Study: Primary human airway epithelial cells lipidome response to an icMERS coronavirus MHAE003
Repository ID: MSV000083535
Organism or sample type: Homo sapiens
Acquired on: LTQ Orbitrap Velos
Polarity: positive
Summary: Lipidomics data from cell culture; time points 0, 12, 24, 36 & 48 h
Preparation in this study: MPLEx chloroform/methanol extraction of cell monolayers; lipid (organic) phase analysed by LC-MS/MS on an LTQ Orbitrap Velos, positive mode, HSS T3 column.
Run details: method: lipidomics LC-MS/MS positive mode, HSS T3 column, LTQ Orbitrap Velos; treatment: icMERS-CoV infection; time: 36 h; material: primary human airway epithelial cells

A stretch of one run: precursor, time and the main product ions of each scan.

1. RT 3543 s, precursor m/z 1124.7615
[342.7443,31]; [352.2568,55]; [467.7151,41]; [468.3765,50]; [477.4873,30]; [570.7430,41]; [573.7087,70]; [620.9173,40]; [639.1783,100]; [728.0287,43]; [756.9269,42]; [884.2239,35]; [903.8220,48]; [930.3715,68]; [963.0525,64]; [967.9152,48]; [1020.0482,33]; [1023.0111,31]; [1031.2903,31]; [1033.8134,43]; [1081.1200,34]; [1107.1221,79]

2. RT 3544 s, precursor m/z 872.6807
[184.1704,20]; [686.0814,7]; [687.0691,19]; [687.9159,100]; [688.8325,5]; [742.9453,4]; [812.8943,11]; [813.8868,7]; [815.0214,35]; [840.9594,4]; [855.0294,15]

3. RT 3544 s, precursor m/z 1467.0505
[325.1894,29]; [510.4731,23]; [589.4170,22]; [678.8982,43]; [704.7809,37]; [720.4047,50]; [721.0263,64]; [721.8435,100]; [723.1265,31]; [746.7662,54]; [747.8998,28]; [760.9893,37]; [788.9850,74]; [930.6876,32]; [956.1948,24]; [1176.0465,26]; [1349.8925,64]; [1379.1367,27]; [1407.5447,21]; [1425.0865,28]; [1450.6141,44]; [1465.5499,32]

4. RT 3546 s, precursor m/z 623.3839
[399.1346,7]; [455.1967,38]; [511.2596,100]; [567.3210,16]

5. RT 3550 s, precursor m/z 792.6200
[120.9658,17]; [124.9996,6]; [164.0078,13]; [184.0729,100]; [185.0766,41]; [186.0772,42]; [187.0806,9]; [341.3037,6]; [629.5505,4]; [651.5306,11]

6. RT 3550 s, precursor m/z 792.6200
[184.1181,26]; [185.1180,12]; [186.1686,12]; [651.7625,87]; [669.7748,6]; [733.8633,15]; [749.7932,100]

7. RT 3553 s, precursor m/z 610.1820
[149.0446,16]; [167.0551,6]; [221.0838,26]; [239.0943,17]; [281.0506,12]; [285.0090,30]; [299.0611,23]; [344.9756,5]; [355.0690,100]; [400.9839,10]; [415.0355,10]; [418.9945,9]

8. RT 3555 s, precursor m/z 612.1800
[149.0446,26]; [167.0552,9]; [221.0838,33]; [222.0843,9]; [223.0800,12]; [239.0943,19]; [240.0948,6]; [241.0907,7]; [281.0506,10]; [283.0475,8]; [285.0088,30]; [286.0090,12]; [287.0060,22]; [299.0608,20]; [300.0621,9]; [301.0579,14]; [355.0689,70]; [356.0696,47]; [357.0666,100]; [402.9817,12]; [417.0338,12]; [420.9915,10]

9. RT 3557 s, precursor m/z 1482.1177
[364.3569,11]; [587.8127,14]; [613.7714,10]; [728.7821,50]; [729.7443,5]; [736.7974,6]; [753.8487,7]; [754.8069,100]; [755.5039,4]; [762.8029,5]; [976.9917,30]; [1003.2250,7]

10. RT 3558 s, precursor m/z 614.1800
[355.1526,22]; [356.1891,31]; [357.1880,100]; [358.1713,53]; [359.1578,58]; [373.2319,5]; [581.2676,11]; [595.8849,5]; [597.2424,8]

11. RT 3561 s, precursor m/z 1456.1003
[364.4247,19]; [390.4016,17]; [392.4219,8]; [587.7410,18]; [710.8567,8]; [727.8656,7]; [728.7806,100]; [754.6494,6]; [951.1376,18]; [976.9510,10]; [979.1797,4]; [1311.3572,4]

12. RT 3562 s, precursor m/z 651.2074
[160.9225,7]; [177.2017,8]; [312.3793,10]; [339.3051,12]; [408.4290,8]; [477.4941,11]; [508.5866,10]; [521.6992,8]; [529.5639,8]; [562.2798,8]; [587.9010,8]; [591.9401,25]; [592.9611,14]; [593.8410,11]; [595.6396,65]; [603.9464,8]; [615.8505,16]; [619.0408,12]; [631.8563,12]; [632.8363,100]; [633.8332,92]; [634.7141,16]

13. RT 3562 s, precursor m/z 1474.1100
[364.4330,7]; [587.8007,4]; [605.7932,100]; [630.8035,6]; [728.7960,43]; [746.7743,61]; [771.6221,5]; [969.0720,8]; [995.0928,5]

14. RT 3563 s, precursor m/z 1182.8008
[347.4173,25]; [380.0717,19]; [597.0236,16]; [621.6891,19]; [661.8282,17]; [666.5999,47]; [697.0428,46]; [704.6461,20]; [752.7345,16]; [805.7145,15]; [812.8971,59]; [814.1469,39]; [815.0042,21]; [815.9280,32]; [816.6071,21]; [937.8735,15]; [1075.2561,33]; [1125.5112,22]; [1130.7252,15]; [1162.9740,44]; [1165.2385,100]; [1166.0620,43]

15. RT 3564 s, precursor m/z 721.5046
[184.2109,100]; [483.5609,6]; [579.8800,6]; [580.8716,38]; [581.8345,46]; [607.7278,5]; [663.6603,93]; [703.9999,4]

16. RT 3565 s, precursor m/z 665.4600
[439.2009,5]; [440.2058,13]; [441.2089,11]; [495.2648,14]; [496.2677,73]; [497.2708,100]; [551.3266,5]; [552.3304,42]; [553.3336,88]; [608.3925,6]; [609.3954,26]

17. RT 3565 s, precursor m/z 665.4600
[552.5241,6]; [553.5239,11]; [607.9124,4]; [608.6738,31]; [609.6138,100]

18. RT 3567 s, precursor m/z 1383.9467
[346.2059,16]; [468.2851,28]; [705.6696,23]; [815.0052,61]; [816.0399,44]; [858.7218,27]; [900.9103,24]; [960.9722,16]; [1031.5140,19]; [1042.6752,21]; [1172.3213,22]; [1183.3811,100]; [1220.1836,18]; [1248.0082,16]; [1261.8158,19]; [1293.1117,25]; [1331.0558,28]; [1348.2500,17]; [1356.4302,68]; [1365.5929,28]; [1367.2590,19]; [1370.0903,21]

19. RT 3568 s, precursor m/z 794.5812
[120.9660,11]; [146.9817,8]; [164.0077,17]; [184.0726,100]; [589.5597,6]; [611.5396,4]; [631.5643,5]; [653.5402,19]; [735.5287,14]; [751.5172,4]; [787.5190,4]

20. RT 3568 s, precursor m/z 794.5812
[184.0472,13]; [184.8039,5]; [607.6000,9]; [609.9142,7]; [653.8707,50]; [663.6284,16]; [734.8018,6]; [735.7557,100]; [736.5605,5]; [751.8141,46]

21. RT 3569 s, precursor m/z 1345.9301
[315.8757,49]; [384.7539,39]; [432.8225,78]; [507.9010,88]; [550.9938,61]; [639.0187,68]; [656.6470,50]; [747.4165,49]; [791.2734,39]; [928.5750,48]; [936.0106,40]; [978.6733,83]; [999.6401,41]; [1013.1337,100]; [1018.0442,37]; [1033.3232,47]; [1055.9471,55]; [1061.1658,48]; [1185.9189,39]; [1191.6012,51]; [1210.6924,43]; [1297.6572,66]

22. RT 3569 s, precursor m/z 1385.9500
[338.0820,28]; [366.8655,29]; [368.3624,18]; [417.9098,21]; [555.9779,68]; [652.5225,34]; [806.0043,22]; [848.5271,33]; [850.0902,16]; [1097.9210,29]; [1153.1777,18]; [1177.4620,19]; [1206.6901,18]; [1272.1997,19]; [1273.2131,16]; [1281.5393,21]; [1288.9666,24]; [1293.9683,34]; [1331.4935,100]; [1336.5696,17]; [1374.2654,26]; [1379.6362,51]

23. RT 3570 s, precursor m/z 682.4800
[147.9833,8]; [156.9667,13]; [160.9090,8]; [184.1411,19]; [223.8487,8]; [261.3204,25]; [277.2704,9]; [347.3590,15]; [365.3660,10]; [402.2986,12]; [444.5114,10]; [460.4539,14]; [473.8435,7]; [550.2215,12]; [556.7739,9]; [564.8550,15]; [567.6034,10]; [581.9432,14]; [622.5380,7]; [625.6929,11]; [664.7853,96]; [665.8069,100]

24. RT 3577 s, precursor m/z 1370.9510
[263.7656,12]; [294.3534,10]; [389.2821,11]; [578.9380,9]; [721.6594,11]; [776.3472,22]; [813.3732,12]; [819.2639,10]; [884.1464,12]; [940.9296,10]; [950.4309,9]; [962.1816,11]; [1007.5081,10]; [1072.4143,10]; [1085.8092,9]; [1133.3602,9]; [1137.8540,100]; [1173.1954,21]; [1246.6655,14]; [1280.4192,15]; [1330.8058,9]; [1346.9479,14]

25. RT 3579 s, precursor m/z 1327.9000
[439.7245,9]; [440.4476,7]; [495.4193,16]; [496.6024,15]; [497.4286,12]; [525.6011,4]; [551.5531,4]; [552.5898,14]; [553.6520,9]; [607.8496,31]; [608.6440,55]; [609.7064,20]; [663.5924,46]; [664.6799,100]; [665.7053,48]; [715.1093,4]; [1258.3667,7]

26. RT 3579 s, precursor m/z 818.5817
[184.2083,16]; [185.1376,5]; [607.6547,5]; [632.7581,5]; [633.7854,99]; [634.3997,9]; [663.6146,100]; [677.8652,7]; [759.8158,5]; [775.7645,6]

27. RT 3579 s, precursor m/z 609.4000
[440.2062,6]; [441.2108,7]; [495.2551,9]; [496.2667,48]; [497.2704,100]; [552.3287,19]; [553.3329,76]; [609.3953,13]

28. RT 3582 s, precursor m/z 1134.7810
[309.3439,21]; [344.0947,16]; [399.3528,17]; [423.0142,24]; [560.2605,16]; [598.0950,16]; [611.8098,17]; [646.9980,62]; [648.8283,37]; [705.8361,22]; [781.7211,26]; [808.8113,38]; [810.9908,18]; [822.3755,28]; [856.8665,19]; [870.5690,16]; [933.1720,52]; [972.0107,27]; [998.0634,18]; [1032.2299,28]; [1049.1309,20]; [1117.0997,100]

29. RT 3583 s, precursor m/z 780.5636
[416.4777,12]; [417.8958,10]; [495.5825,5]; [509.7993,4]; [513.0802,4]; [514.3428,10]; [596.9048,5]; [623.8153,4]; [633.7006,4]; [638.8776,6]; [639.8729,100]; [664.7150,11]; [665.7926,9]; [721.8766,5]; [722.8608,8]; [761.1216,6]; [762.8741,34]; [763.8204,7]

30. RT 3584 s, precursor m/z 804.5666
[607.6099,7]; [663.6189,100]; [746.8848,12]; [755.3556,12]

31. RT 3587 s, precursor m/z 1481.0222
[330.2412,28]; [389.4297,24]; [415.7422,23]; [437.7579,22]; [568.1420,23]; [703.7849,26]; [720.8672,44]; [728.0096,24]; [771.8542,21]; [776.0541,38]; [821.3624,22]; [825.0526,32]; [851.2194,27]; [1154.0004,90]; [1193.6482,27]; [1245.3154,35]; [1274.3395,40]; [1414.9758,28]; [1417.4080,32]; [1424.2092,100]; [1436.4896,26]; [1469.8506,49]

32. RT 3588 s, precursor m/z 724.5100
[164.1374,5]; [386.4296,8]; [390.4302,4]; [539.6041,6]; [553.7374,4]; [567.6331,5]; [583.7350,6]; [600.8237,21]; [608.7203,7]; [609.6745,5]; [623.3149,6]; [663.8264,21]; [664.7980,100]; [665.7673,93]; [667.7792,38]; [668.7611,20]; [681.8215,86]; [700.3213,5]; [706.0559,5]; [706.8988,10]

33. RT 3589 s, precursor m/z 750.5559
[313.1693,6]; [390.4390,13]; [392.3724,8]; [574.0607,7]; [605.9677,6]; [606.8209,7]; [608.2109,18]; [608.8909,10]; [609.8808,100]; [663.7687,79]; [670.9014,6]; [701.8644,5]; [707.6327,21]; [732.1090,6]

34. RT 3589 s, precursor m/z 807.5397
[106.9103,7]; [129.0633,7]; [142.1230,15]; [181.9265,7]; [184.0730,100]; [185.0768,21]; [247.2574,6]; [290.7299,6]; [383.3058,6]; [411.2170,6]; [497.2498,7]; [551.3123,13]; [607.3677,8]; [638.1901,7]; [681.4804,6]; [682.5865,6]; [777.7700,6]

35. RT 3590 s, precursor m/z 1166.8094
[233.1785,15]; [515.7078,14]; [575.5305,10]; [604.8911,25]; [605.5074,15]; [626.9321,13]; [662.9501,15]; [681.0106,100]; [776.6854,13]; [832.7760,10]; [842.6764,19]; [882.3868,10]; [900.8995,27]; [923.9436,22]; [947.2429,14]; [983.2164,18]; [1005.1812,39]; [1091.4388,29]; [1109.3218,27]; [1116.6406,19]; [1120.3671,26]; [1149.0750,10]

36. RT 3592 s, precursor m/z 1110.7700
[310.6857,34]; [343.1592,58]; [384.7664,32]; [498.8571,42]; [611.4112,36]; [633.9565,79]; [693.5461,60]; [775.0422,33]; [788.7117,31]; [792.5588,30]; [826.7231,38]; [862.4351,29]; [906.8314,33]; [950.1509,100]; [951.0702,85]; [968.6340,33]; [988.0192,28]; [1027.6025,41]; [1032.9965,33]; [1076.4781,95]; [1079.3290,43]; [1092.9987,58]

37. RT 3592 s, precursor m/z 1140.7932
[337.7078,11]; [372.4122,10]; [407.0597,10]; [423.2707,20]; [513.8203,11]; [538.6941,17]; [549.0143,14]; [558.8235,26]; [629.9852,11]; [654.8667,100]; [713.0419,28]; [810.2850,15]; [817.2168,20]; [914.9384,11]; [959.7365,16]; [960.9584,16]; [979.1344,23]; [1032.5715,10]; [1050.2744,19]; [1060.6171,69]; [1062.7993,16]; [1123.1902,92]

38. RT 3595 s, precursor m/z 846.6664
[99.0967,6]; [104.1068,9]; [139.0090,6]; [168.2006,8]; [184.0728,100]; [184.1694,13]; [215.2602,6]; [248.9679,6]; [253.7146,6]; [356.3116,5]; [419.0504,6]; [447.9253,5]; [621.2533,7]; [661.6025,26]

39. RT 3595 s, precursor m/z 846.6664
[591.7916,4]; [659.9237,7]; [660.9572,21]; [661.8737,100]; [705.9243,6]; [788.8920,13]

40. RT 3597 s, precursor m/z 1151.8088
[221.2698,18]; [297.8165,23]; [299.9667,13]; [346.2710,26]; [352.1028,26]; [429.7195,15]; [531.7061,17]; [641.7775,20]; [648.0240,15]; [660.2976,76]; [665.7339,100]; [865.8750,15]; [895.0095,49]; [901.6410,27]; [907.9006,16]; [969.2196,17]; [982.2118,16]; [984.4180,57]; [986.3138,18]; [1069.9764,26]; [1074.3411,21]; [1092.2286,55]

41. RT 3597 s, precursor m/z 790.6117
[184.0729,100]; [185.0766,34]; [186.0771,24]

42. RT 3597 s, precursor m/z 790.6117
[184.1771,19]; [185.1380,6]; [186.2277,5]; [605.8098,11]; [606.7413,100]

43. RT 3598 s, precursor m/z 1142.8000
[252.7908,24]; [423.3036,15]; [444.7311,33]; [538.3749,22]; [605.7694,16]; [638.9122,30]; [655.7959,14]; [656.9896,100]; [738.0139,14]; [774.1005,21]; [783.1915,17]; [818.7694,17]; [846.2772,23]; [893.5648,20]; [951.5032,17]; [962.0590,22]; [981.0254,92]; [1009.1171,19]; [1061.6144,22]; [1079.9609,26]; [1111.4740,18]; [1125.1433,61]

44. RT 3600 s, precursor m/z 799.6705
[184.1774,100]; [658.8160,19]; [781.8870,19]

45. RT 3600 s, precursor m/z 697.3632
[324.1758,4]; [340.1567,37]; [679.0966,16]; [680.4150,100]

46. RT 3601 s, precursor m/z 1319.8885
[387.0660,23]; [630.9824,58]; [806.6912,21]; [824.1960,23]; [863.0811,24]; [897.7491,21]; [920.3210,39]; [946.3088,35]; [955.1627,100]; [1026.0823,22]; [1028.1453,56]; [1029.0497,93]; [1038.9626,42]; [1065.0715,39]; [1117.0674,50]; [1158.3925,35]; [1229.8033,26]; [1257.6261,41]; [1259.4573,44]; [1287.5297,40]; [1289.2405,21]; [1309.1317,21]

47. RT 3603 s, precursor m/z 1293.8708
[341.8726,22]; [362.8242,22]; [464.4921,22]; [509.4935,60]; [532.3008,25]; [659.8326,34]; [684.7052,29]; [763.9305,27]; [974.0204,26]; [977.5905,32]; [981.1743,25]; [1022.9886,31]; [1031.0509,36]; [1038.0645,22]; [1066.7579,40]; [1147.6292,27]; [1158.3795,30]; [1169.0785,28]; [1201.8719,23]; [1208.6522,26]; [1275.9011,100]; [1279.6321,22]

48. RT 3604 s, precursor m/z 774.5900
[184.1266,26]; [185.0346,5]; [631.8052,8]; [632.8285,23]; [633.7934,100]

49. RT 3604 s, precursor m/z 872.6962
[210.2527,69]; [211.1159,5]; [687.0054,6]; [687.9940,100]; [815.0448,33]; [855.0668,6]

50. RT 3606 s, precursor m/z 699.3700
[340.1711,17]; [341.3300,8]; [342.2198,20]; [680.4648,9]; [681.8218,31]; [682.5804,100]

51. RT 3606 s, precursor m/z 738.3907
[164.0076,6]; [266.2836,100]; [267.2870,79]; [268.2904,9]; [695.4952,6]

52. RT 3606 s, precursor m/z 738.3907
[268.2977,19]; [400.7455,6]; [421.5033,8]; [422.5078,5]; [467.7637,5]; [583.8574,9]; [584.8602,5]; [663.6149,48]; [665.7592,6]; [680.8993,6]; [681.9408,5]; [695.8186,100]; [720.1763,5]; [720.9091,4]

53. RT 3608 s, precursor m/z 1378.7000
[262.2277,22]; [411.0207,28]; [428.1419,43]; [495.8707,27]; [611.7806,23]; [757.1117,39]; [770.2117,25]; [798.7434,33]; [821.2089,23]; [928.9625,30]; [960.6854,29]; [995.4984,34]; [1073.4083,27]; [1081.3352,54]; [1128.4126,33]; [1149.0757,25]; [1201.4911,73]; [1262.1659,35]; [1273.4496,100]; [1297.9203,29]; [1336.0704,31]; [1368.5938,31]

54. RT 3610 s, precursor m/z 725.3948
[337.3693,9]; [363.4194,35]; [364.3649,100]; [390.3867,38]; [392.4761,8]; [608.9254,10]; [627.7849,5]; [669.7750,8]; [682.6831,7]; [707.7946,6]; [708.8512,28]

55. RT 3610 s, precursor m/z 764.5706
[184.1607,100]; [185.1238,28]; [186.1799,7]; [579.8010,24]; [584.7846,17]; [602.9071,7]; [623.9102,16]; [639.7906,4]; [664.7703,5]; [665.7510,6]; [706.7799,5]; [721.8423,32]; [746.0422,6]; [746.9514,12]

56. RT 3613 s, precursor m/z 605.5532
[135.1131,15]; [137.1269,10]; [151.1493,19]; [153.1261,6]; [163.1940,10]; [165.1764,14]; [249.3133,19]; [266.1758,11]; [267.3204,81]; [321.3948,46]; [323.3889,8]; [339.3940,5]; [341.4038,56]; [531.7072,45]; [545.7806,6]; [549.5970,27]; [569.7205,5]; [574.8480,8]; [575.8441,8]; [586.7869,71]; [587.7656,100]; [588.7260,7]

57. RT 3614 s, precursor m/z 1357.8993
[668.8413,59]; [669.8495,18]; [702.1646,10]; [744.0682,12]; [753.8057,17]; [773.9159,16]; [788.8464,79]; [789.8557,77]; [791.0220,41]; [794.9456,41]; [952.1967,13]; [992.5912,19]; [993.2898,27]; [1000.3527,26]; [1018.0341,9]; [1033.9719,10]; [1067.1648,100]; [1146.3228,11]; [1155.1583,98]; [1226.6384,9]; [1316.5599,10]; [1340.2976,79]

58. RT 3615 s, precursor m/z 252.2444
[113.1363,12]; [138.1384,87]; [153.1956,100]; [154.1946,6]; [166.2120,5]

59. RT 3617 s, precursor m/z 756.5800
[394.4814,19]; [615.8427,41]; [737.9047,12]; [738.8776,100]; [739.6593,5]

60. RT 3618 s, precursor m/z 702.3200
[339.4078,22]; [364.3791,100]; [390.3878,8]; [392.4281,5]; [684.7422,16]
